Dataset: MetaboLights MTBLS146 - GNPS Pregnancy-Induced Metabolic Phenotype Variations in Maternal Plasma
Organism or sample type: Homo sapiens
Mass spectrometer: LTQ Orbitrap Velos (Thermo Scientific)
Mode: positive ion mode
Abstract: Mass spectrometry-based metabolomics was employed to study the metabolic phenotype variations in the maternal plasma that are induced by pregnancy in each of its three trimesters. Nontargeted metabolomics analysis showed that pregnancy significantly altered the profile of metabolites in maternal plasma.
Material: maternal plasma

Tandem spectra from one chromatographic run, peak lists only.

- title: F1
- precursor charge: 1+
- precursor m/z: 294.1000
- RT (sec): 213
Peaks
132.1295: 19; 133.1018: 9; 160.0925: 100; 161.0925: 71; 247.1597: 7; 248.1427: 11
$$$$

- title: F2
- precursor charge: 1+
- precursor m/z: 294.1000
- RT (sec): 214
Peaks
132.0965: 19; 133.1262: 10; 160.0865: 100; 161.0661: 71; 247.1484: 7; 248.1562: 11
$$$$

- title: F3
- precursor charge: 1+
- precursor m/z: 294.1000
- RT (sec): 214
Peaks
132.0980: 17; 133.1243: 7; 160.1068: 100; 161.0838: 55; 247.1593: 8; 248.1353: 9
$$$$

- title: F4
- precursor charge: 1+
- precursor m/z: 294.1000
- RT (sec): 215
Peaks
132.0834: 19; 133.0675: 10; 160.0345: 100; 161.0244: 76; 247.0877: 7; 248.1139: 13
$$$$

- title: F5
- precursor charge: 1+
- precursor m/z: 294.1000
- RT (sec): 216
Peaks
132.0860: 17; 133.0931: 9; 160.0842: 100; 161.0539: 79; 247.1269: 6; 248.1400: 12
$$$$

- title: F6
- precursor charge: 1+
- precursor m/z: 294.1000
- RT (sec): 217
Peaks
132.1002: 20; 133.1013: 11; 160.0638: 100; 161.0478: 77; 247.1461: 6; 248.1022: 12
$$$$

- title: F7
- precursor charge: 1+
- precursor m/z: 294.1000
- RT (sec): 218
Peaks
132.1002: 19; 133.1118: 9; 160.0982: 100; 161.0515: 67; 247.1157: 7; 248.1552: 11
$$$$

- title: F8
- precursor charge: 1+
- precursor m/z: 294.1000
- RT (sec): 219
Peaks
132.0826: 19; 133.0945: 9; 160.0517: 100; 161.0485: 73; 247.1259: 8; 248.1182: 11
$$$$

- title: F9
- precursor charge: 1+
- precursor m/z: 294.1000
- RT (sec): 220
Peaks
132.1078: 18; 133.0941: 10; 160.0667: 100; 161.0538: 77; 247.1308: 7; 248.1355: 12
$$$$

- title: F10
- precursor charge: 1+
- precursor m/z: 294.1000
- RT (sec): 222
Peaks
132.0869: 18; 133.0605: 6; 160.0435: 100; 161.0609: 49; 247.1229: 9; 248.1173: 7
$$$$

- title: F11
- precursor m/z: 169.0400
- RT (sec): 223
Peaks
109.1051: 3; 123.1166: 3; 125.0320: 2; 126.0458: 8; 127.0763: 8; 137.0671: 2
141.0544: 100; 141.9816: 2; 152.0387: 31
$$$$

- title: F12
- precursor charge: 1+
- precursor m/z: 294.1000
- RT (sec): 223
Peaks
132.1400: 18; 133.1145: 9; 160.1252: 100; 161.0875: 78; 247.1763: 6; 248.1675: 13
$$$$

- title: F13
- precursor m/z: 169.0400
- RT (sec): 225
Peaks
126.1455: 7; 127.0638: 9; 141.0494: 100; 142.0622: 3; 151.1004: 11; 152.0102: 31
$$$$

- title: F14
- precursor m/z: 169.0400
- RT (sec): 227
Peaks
123.1174: 4; 125.0413: 2; 126.0322: 9; 127.0358: 10; 137.0918: 2; 141.0342: 100
141.9513: 3; 151.0317: 11; 151.9901: 31
$$$$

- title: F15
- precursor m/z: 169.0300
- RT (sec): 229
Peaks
109.0718: 3; 123.0915: 5; 125.0684: 3; 126.0559: 8; 127.1292: 11; 133.1436: 2
141.0116: 100; 151.0692: 11; 152.0223: 35
$$$$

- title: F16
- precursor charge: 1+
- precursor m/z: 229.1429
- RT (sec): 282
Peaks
70.0843: 3; 111.1126: 7; 129.1021: 38; 141.0755: 4; 142.1029: 21; 147.0576: 46
185.0293: 2; 193.1082: 12; 211.1466: 100
$$$$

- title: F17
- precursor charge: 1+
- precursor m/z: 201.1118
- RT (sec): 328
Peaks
101.1168: 5; 111.0902: 30; 129.1024: 100; 147.0883: 7; 153.0891: 2; 165.1001: 3
169.1148: 3; 183.1132: 98
$$$$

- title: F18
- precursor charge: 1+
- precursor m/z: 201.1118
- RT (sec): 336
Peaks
101.0936: 4; 111.0805: 27; 129.0660: 89; 147.1037: 7; 153.1645: 2; 155.0308: 2
165.2048: 2; 169.0132: 2; 183.1568: 100
$$$$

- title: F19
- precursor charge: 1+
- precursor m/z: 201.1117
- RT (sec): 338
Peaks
101.0920: 4; 111.0777: 32; 129.0480: 100; 147.0887: 8; 165.1107: 3; 169.0385: 2
183.1103: 100
$$$$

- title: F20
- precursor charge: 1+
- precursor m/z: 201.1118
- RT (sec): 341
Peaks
101.1311: 4; 111.0794: 27; 129.0538: 100; 147.0628: 8; 153.0950: 2; 155.0785: 3
157.0658: 3; 165.1492: 2; 169.0322: 3; 183.1088: 98
$$$$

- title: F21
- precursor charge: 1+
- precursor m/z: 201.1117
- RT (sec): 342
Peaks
101.1080: 3; 111.0675: 31; 129.0581: 99; 147.0505: 7; 155.1069: 3; 165.1078: 3
169.0670: 3; 173.0846: 2; 183.0825: 100
$$$$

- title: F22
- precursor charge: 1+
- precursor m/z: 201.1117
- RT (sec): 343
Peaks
111.0925: 28; 129.0703: 97; 147.0888: 7; 155.0162: 3; 169.1037: 2; 183.1081: 100
$$$$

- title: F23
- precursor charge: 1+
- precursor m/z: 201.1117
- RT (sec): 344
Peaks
101.1139: 3; 111.1133: 30; 129.0825: 97; 147.0886: 6; 165.0616: 2; 169.0856: 2
183.1140: 100
$$$$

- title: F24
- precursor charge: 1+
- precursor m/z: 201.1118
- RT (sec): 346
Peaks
101.0802: 4; 111.0863: 30; 129.0562: 100; 147.0806: 6; 154.9610: 2; 157.0019: 4
165.0830: 3; 169.0522: 3; 183.0977: 100
$$$$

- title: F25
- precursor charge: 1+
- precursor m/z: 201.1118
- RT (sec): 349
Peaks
101.1209: 3; 111.0851: 29; 129.0633: 95; 147.0414: 7; 153.1924: 2; 154.9994: 2
165.1685: 2; 183.0746: 100
$$$$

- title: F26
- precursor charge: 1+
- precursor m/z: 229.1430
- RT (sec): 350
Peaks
111.1087: 6; 129.1011: 37; 141.1146: 4; 142.1025: 6; 147.0538: 42; 193.1539: 11
211.1286: 100
$$$$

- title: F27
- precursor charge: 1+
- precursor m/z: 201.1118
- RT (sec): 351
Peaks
111.1017: 29; 129.0834: 100; 147.0411: 7; 153.1805: 2; 154.9910: 3; 157.0928: 2
165.0661: 2; 169.0683: 2; 183.0806: 98
$$$$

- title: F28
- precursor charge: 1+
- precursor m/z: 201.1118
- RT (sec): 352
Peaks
101.0706: 4; 111.0876: 29; 129.0560: 100; 147.0542: 8; 155.1428: 2; 165.1184: 3
169.1082: 3; 183.0934: 97
$$$$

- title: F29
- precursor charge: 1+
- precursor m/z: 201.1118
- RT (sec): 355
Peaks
101.1122: 4; 111.1022: 29; 129.0698: 100; 147.0612: 7; 153.0238: 3; 155.0901: 3
157.0257: 2; 165.1879: 2; 169.0001: 3; 183.0591: 96
$$$$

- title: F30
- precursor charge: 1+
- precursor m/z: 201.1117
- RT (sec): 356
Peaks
101.1022: 4; 111.0917: 32; 129.0785: 100; 147.1012: 8; 153.1170: 3; 155.0126: 2
157.0763: 3; 165.2005: 2; 169.1050: 3; 173.1793: 2; 183.1082: 100
$$$$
